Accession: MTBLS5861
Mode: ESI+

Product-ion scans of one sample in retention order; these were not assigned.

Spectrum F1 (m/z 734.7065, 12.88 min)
492.481 8
506.496 100
507.499 38
508.503 9
520.512 23
521.516 10

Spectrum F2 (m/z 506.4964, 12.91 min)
95.087 1
137.059 2
236.239 2
252.271 2
254.251 3
306.283 3
488.486 11
489.490 4
490.500 1
506.496 100

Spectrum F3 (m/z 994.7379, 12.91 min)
492.481 5
506.497 100
507.500 38
508.504 8
520.513 24
521.515 10
734.707 50
735.711 30
736.716 9

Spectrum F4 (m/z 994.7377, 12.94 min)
492.480 5
506.497 100
507.500 38
508.503 7
520.512 24
521.516 10
734.707 55
735.710 30
736.716 9

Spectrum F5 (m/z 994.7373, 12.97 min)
492.481 5
506.496 100
507.499 38
508.504 8
520.512 28
521.516 12
524.509 5
734.707 54
735.710 33
736.714 9

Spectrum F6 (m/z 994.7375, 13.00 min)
506.496 100
507.500 43
508.503 9
520.512 30
521.515 13
734.707 54
735.710 36
736.712 11
994.725 5

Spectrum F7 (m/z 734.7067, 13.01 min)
492.483 6
506.496 100
507.499 43
508.504 8
520.513 33
521.515 13

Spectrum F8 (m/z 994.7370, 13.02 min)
492.480 5
506.496 100
507.499 40
508.503 8
520.512 29
521.516 13
734.706 54
735.710 33
736.712 11
994.727 7

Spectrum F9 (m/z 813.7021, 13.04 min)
184.075 100
184.129 5
185.077 16

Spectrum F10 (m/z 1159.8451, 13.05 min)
145.028 3
177.055 47
178.059 4
465.394 4
1127.874 4
1128.878 2
1159.844 100

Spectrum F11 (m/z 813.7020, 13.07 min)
184.075 100
184.113 7
184.129 6
185.077 17

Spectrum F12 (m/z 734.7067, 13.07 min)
250.255 5
492.479 6
506.496 100
507.499 46
508.500 7
520.512 38
521.514 13
734.705 5

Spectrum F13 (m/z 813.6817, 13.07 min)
184.076 100
184.113 8
184.130 6
185.077 18
813.690 24

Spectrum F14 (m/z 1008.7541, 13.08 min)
506.496 100
507.500 42
508.504 7
520.512 12
748.722 50
749.726 31
750.730 9

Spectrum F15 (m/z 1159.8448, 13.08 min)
145.029 4
177.055 43
178.058 5
465.397 3
793.494 2
965.790 2
1127.874 3
1128.886 2
1159.845 100

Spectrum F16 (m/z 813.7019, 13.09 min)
184.076 100
184.113 8
184.130 6
185.077 18

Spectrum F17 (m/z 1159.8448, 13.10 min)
145.028 3
177.055 42
178.059 4
965.784 2
1127.876 2
1159.845 100

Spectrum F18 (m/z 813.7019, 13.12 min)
184.075 100
184.112 7
184.129 6
185.077 17

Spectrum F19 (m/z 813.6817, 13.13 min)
184.075 100
184.129 6
185.077 17
813.690 22

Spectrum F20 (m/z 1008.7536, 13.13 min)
506.496 100
507.500 40
508.503 8
520.512 20
521.516 8
684.655 5
748.722 56
749.726 37
750.729 11

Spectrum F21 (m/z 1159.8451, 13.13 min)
145.029 3
177.055 47
178.059 5
465.397 2
965.788 2
1159.845 100

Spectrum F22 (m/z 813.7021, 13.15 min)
184.075 100
184.129 5
185.077 16

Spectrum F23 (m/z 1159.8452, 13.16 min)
145.029 3
177.055 42
178.059 4
465.397 2
1127.880 2
1159.845 100

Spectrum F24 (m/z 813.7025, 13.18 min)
184.075 100
185.077 13

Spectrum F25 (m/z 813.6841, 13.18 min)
184.075 100
185.077 12
813.689 15

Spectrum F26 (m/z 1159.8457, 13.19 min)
145.028 2
177.055 43
178.058 4
465.399 2
1127.874 3
1159.845 100

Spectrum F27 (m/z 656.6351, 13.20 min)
264.270 27
265.254 9
282.281 58
283.284 13
300.291 22
620.601 27
621.605 14
638.614 100
639.616 68
640.619 17

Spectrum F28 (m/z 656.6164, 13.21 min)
264.270 27
282.281 61
283.284 15
300.291 22
620.601 28
621.605 14
638.614 100
639.616 67
640.618 18
656.623 13

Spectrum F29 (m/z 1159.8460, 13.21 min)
145.028 2
177.055 42
178.060 4
465.397 2
1159.845 100

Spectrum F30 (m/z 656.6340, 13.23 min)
264.270 29
265.254 9
282.281 62
283.284 15
300.291 23
620.602 32
621.605 14
638.614 100
639.616 70
640.618 19

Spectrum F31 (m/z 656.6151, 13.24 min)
264.270 29
282.281 62
283.284 16
300.291 23
620.602 31
621.605 16
638.614 100
639.617 72
640.619 20
656.623 16

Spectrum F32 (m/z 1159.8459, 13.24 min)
145.028 2
177.055 41
178.059 4
965.787 2
1159.845 100

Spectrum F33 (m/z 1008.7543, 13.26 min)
177.055 10
506.498 100
507.500 66
508.503 13
520.512 56
521.516 23
524.507 7
748.723 90
749.726 66
750.729 21

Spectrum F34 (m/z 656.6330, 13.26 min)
264.270 28
265.254 10
282.281 62
283.284 16
300.292 24
620.602 30
621.605 15
638.614 100
639.616 72
640.620 19

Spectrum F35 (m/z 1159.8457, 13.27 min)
145.028 3
177.055 41
178.059 3
965.785 2
1159.845 100

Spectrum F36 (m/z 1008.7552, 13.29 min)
177.055 11
506.498 100
507.500 66
508.503 15
520.513 76
521.516 43
522.518 8
748.724 96
749.726 73
750.729 24

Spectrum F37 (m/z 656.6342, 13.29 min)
264.270 24
265.254 8
282.281 58
283.284 14
300.291 20
620.601 28
621.605 14
638.614 100
639.616 66
640.619 16

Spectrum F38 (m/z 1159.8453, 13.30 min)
145.028 3
177.055 42
178.059 5
965.786 2
1159.845 100

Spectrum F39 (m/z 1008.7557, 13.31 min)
177.055 11
506.499 100
507.500 66
508.504 16
520.513 87
521.516 54
522.519 11
748.724 97
749.727 78
750.729 28

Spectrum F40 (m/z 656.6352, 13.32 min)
264.270 20
265.254 7
282.281 50
283.284 11
300.292 15
620.601 22
621.605 11
638.614 100
639.615 58
640.619 15

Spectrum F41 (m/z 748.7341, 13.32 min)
165.092 5
506.499 100
506.533 6
506.559 4
507.500 67
508.503 15
520.514 90
521.516 56
522.519 12

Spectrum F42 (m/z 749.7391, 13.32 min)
165.091 6
506.498 100
507.500 74
508.503 16
520.513 87
521.515 60
522.518 13

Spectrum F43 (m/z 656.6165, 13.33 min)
264.270 19
282.281 48
283.284 11
300.292 17
620.602 21
621.605 10
638.613 100
639.615 53
640.618 13
656.622 10

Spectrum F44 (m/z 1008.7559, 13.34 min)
177.055 11
506.498 93
507.500 58
508.503 12
520.514 99
521.516 66
522.518 15
748.724 100
749.727 78
750.729 28

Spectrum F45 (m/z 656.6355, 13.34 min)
264.270 18
282.281 43
283.284 11
300.291 14
620.602 19
621.604 9
637.636 11
638.612 100
639.616 50
640.618 12

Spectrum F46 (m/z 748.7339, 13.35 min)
165.092 4
506.498 89
507.500 56
508.503 12
520.515 100
520.576 4
521.516 70
522.519 17

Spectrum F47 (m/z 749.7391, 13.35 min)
165.092 5
506.498 84
507.500 56
508.503 12
520.514 100
520.550 4
521.516 80
522.519 21

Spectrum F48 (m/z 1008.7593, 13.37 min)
506.498 52
507.500 29
520.521 100
520.655 11
521.517 61
522.518 22
538.523 10
748.726 83
749.728 61
750.729 26

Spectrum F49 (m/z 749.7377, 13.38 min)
506.496 45
507.500 28
508.503 6
520.516 100
520.575 5
520.606 4
521.517 73
522.519 28
523.522 4

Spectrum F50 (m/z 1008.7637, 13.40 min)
506.497 39
507.499 17
520.522 100
520.575 13
520.656 16
521.518 63
522.519 24
748.727 81
749.728 60
750.729 26

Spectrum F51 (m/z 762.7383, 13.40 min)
519.499 9
520.514 100
521.516 61
522.518 12
534.527 13
535.531 6
762.738 6

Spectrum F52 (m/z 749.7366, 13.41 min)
506.496 30
507.499 16
520.516 100
520.575 5
520.606 4
520.656 4
521.517 72
522.519 29
749.725 6

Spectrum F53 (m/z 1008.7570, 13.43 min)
506.496 25
507.500 10
520.521 100
520.655 12
521.517 62
522.518 22
538.523 11
748.725 75
749.727 57
750.729 23

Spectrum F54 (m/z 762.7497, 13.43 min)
519.499 6
520.516 100
520.575 5
520.606 4
521.517 64
522.518 18
534.528 38
535.531 16

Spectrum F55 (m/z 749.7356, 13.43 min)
506.496 20
507.499 11
520.515 100
520.576 5
521.517 76
522.518 26
749.726 5

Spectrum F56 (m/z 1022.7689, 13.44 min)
520.520 100
520.655 10
521.517 61
522.519 21
534.528 37
535.531 16
538.522 10
762.741 81
763.743 62
764.745 25

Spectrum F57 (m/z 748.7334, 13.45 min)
506.496 17
507.500 7
520.515 100
520.575 5
521.517 67
522.519 20

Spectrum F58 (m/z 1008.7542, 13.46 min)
506.496 15
507.499 6
520.515 100
520.576 4
521.516 64
522.519 18
538.523 8
748.724 72
749.726 55
750.729 17

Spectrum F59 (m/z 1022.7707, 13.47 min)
520.504 37
520.520 41
520.546 36
520.574 36
521.518 70
522.520 44
534.528 33
762.750 100
763.751 84
764.746 44

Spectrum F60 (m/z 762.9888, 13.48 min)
520.503 71
520.524 77
520.549 74
520.574 80
520.734 61
521.508 64
521.526 73
521.551 65
522.520 100
534.529 82

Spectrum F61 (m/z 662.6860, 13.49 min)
264.270 8
265.254 3
282.281 13
292.302 2
300.291 7
310.312 5
630.623 4
644.676 3
648.632 31
662.686 100

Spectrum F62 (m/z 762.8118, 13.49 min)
520.502 70
520.523 75
520.549 72
520.574 78
520.735 68
521.508 63
521.525 71
521.550 64
522.520 100
534.529 85

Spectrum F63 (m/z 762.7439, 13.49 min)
520.502 69
520.523 73
520.549 70
520.575 77
520.735 69
521.508 61
521.524 70
521.550 64
522.520 100
534.529 85

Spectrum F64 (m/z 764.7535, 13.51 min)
520.515 78
521.518 100
521.551 30
521.578 19
521.609 8
521.660 25
522.520 70
523.522 19
534.528 9
535.531 25

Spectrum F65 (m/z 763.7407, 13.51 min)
520.504 50
520.520 56
520.546 52
520.574 56
520.682 39
520.709 40
521.519 100
521.551 47
522.520 73
534.528 54

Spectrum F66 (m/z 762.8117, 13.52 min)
520.502 70
520.523 74
520.549 72
520.575 78
520.734 67
521.508 63
521.525 71
521.550 64
522.520 100
534.529 87

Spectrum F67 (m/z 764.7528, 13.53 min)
520.514 62
521.526 100
521.578 11
521.609 6
521.659 17
522.520 56
523.522 13
534.527 7
535.531 19
764.745 6

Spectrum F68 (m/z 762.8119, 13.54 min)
520.503 52
520.524 56
520.549 54
520.574 58
520.683 40
520.709 41
521.518 100
521.551 46
522.520 70
534.529 63

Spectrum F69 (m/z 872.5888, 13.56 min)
533.258 42
534.261 22
534.527 4
535.264 4
592.272 25
593.280 77
594.283 53
595.285 13
692.659 3
872.595 100

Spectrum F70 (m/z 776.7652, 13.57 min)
534.531 100
534.563 49
534.591 50
534.621 29
534.676 31
534.700 38
535.526 52
535.542 66
536.535 56
776.754 27

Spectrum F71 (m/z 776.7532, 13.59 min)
534.531 100
534.562 50
534.592 52
534.620 34
534.677 35
534.700 37
535.526 52
535.542 50
536.535 61
776.755 30

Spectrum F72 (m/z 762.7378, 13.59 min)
520.515 89
520.547 43
520.575 39
520.605 18
520.658 29
521.524 100
522.519 47
534.528 42
535.531 18
762.738 20

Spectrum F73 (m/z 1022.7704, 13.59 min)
520.513 93
520.547 31
520.575 30
520.658 24
521.523 90
522.519 39
534.528 35
762.748 100
763.745 82
764.745 40

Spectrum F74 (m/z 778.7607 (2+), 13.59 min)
165.091 10
520.512 17
534.529 100
535.526 77
535.543 85
535.676 11
536.536 90
537.537 18
538.524 11
778.760 10

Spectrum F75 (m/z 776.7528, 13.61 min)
534.530 100
534.563 51
534.592 53
534.620 35
534.677 35
534.700 38
535.526 52
535.542 50
536.536 60
776.755 31

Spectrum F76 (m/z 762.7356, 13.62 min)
520.524 100
520.574 14
520.606 6
520.656 19
521.518 67
522.519 27
534.528 25
535.531 10
762.738 11

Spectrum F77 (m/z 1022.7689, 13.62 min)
520.522 100
520.575 13
520.656 16
521.518 62
522.518 25
534.528 24
538.523 12
762.742 80
763.743 60
764.745 28

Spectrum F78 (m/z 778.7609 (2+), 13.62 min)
165.091 9
520.512 13
534.529 100
535.526 76
535.543 85
535.595 9
535.676 10
536.536 91
537.538 19
778.761 10

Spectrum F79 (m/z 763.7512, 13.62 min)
250.254 6
520.516 100
520.575 5
520.606 4
520.656 4
521.517 72
522.519 29
534.528 18
535.531 11
763.741 7

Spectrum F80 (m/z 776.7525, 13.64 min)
520.512 27
534.527 100
534.563 51
534.591 55
534.676 32
534.700 38
535.526 51
535.543 66
536.535 57
776.755 29

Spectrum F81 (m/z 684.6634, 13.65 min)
264.271 46
282.282 71
283.284 33
300.292 43
648.633 60
649.636 35
666.638 50
666.655 79
667.650 100
668.650 46

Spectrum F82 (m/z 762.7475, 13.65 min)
250.255 6
520.515 100
520.576 5
521.517 65
522.518 17
534.528 18
535.532 7
746.743 5
762.738 8

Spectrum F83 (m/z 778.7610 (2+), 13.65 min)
165.091 10
520.512 14
521.515 21
534.529 100
535.527 83
535.543 75
535.596 7
536.535 89
537.538 16
778.760 9

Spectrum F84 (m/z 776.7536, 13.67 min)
520.513 54
521.516 27
534.531 100
534.564 44
534.591 28
534.675 30
535.526 47
535.543 52
536.535 45
776.754 24

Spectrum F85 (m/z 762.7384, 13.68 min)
250.255 7
520.514 100
521.516 63
522.518 13
534.528 13
535.532 6
746.743 5
748.759 8
762.739 6

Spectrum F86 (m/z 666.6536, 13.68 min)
264.270 17
282.281 39
300.291 17
385.333 10
648.633 46
649.636 24
650.646 23
651.652 9
652.627 11
666.645 100

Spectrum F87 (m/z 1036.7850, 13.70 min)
520.513 44
521.515 23
534.538 100
534.591 15
534.674 16
535.534 62
536.534 26
776.762 86
777.760 71
778.761 33

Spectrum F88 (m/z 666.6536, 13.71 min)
264.270 19
265.254 9
282.281 39
300.291 20
385.334 11
648.633 40
649.636 22
650.648 60
651.651 27
666.645 100

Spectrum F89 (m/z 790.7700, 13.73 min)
520.512 5
534.528 70
535.531 30
536.534 6
548.545 100
549.547 61
550.550 13
790.769 10

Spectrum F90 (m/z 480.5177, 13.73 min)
155.011 1
341.309 1
480.517 100

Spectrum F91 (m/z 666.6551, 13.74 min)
264.270 34
282.281 46
300.292 41
318.302 17
368.391 18
632.638 28
633.641 14
650.658 100
651.654 68
652.655 26

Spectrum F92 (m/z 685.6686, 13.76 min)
264.270 30
265.254 10
282.281 65
283.284 22
300.291 25
648.633 30
649.636 24
666.645 100
667.649 93
668.650 37

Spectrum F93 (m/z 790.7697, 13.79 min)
520.513 5
534.528 83
535.531 34
536.536 8
548.544 100
549.547 45
550.550 10
790.770 9

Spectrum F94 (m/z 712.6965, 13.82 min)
292.302 20
310.312 49
328.323 16
676.664 30
677.667 16
693.663 16
694.677 100
695.680 74
696.682 24
712.686 24

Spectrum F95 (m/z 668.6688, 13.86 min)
264.270 21
282.281 35
300.291 28
318.302 11
368.391 11
632.638 19
650.651 100
651.653 74
652.655 24
668.659 32

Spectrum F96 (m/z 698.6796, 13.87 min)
264.270 17
282.281 43
300.291 14
310.312 15
662.649 29
663.652 15
680.662 100
681.664 70
682.666 23
698.670 20

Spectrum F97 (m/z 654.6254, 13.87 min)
121.065 59
122.068 6
138.092 19
264.271 5
284.296 3
292.302 4
636.631 22
637.635 11
638.623 6
654.622 100

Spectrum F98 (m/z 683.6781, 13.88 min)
264.270 21
282.281 36
300.291 27
646.654 20
647.656 15
664.666 100
665.669 88
666.644 17
666.669 39
683.678 24

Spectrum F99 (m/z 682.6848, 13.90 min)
264.270 20
282.281 32
300.291 24
310.312 13
646.653 21
647.658 11
664.667 100
665.669 71
666.670 30
682.675 34

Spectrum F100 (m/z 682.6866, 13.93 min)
264.270 16
282.281 27
300.291 22
310.312 12
382.407 8
646.654 19
647.657 10
664.667 100
665.669 74
666.664 34
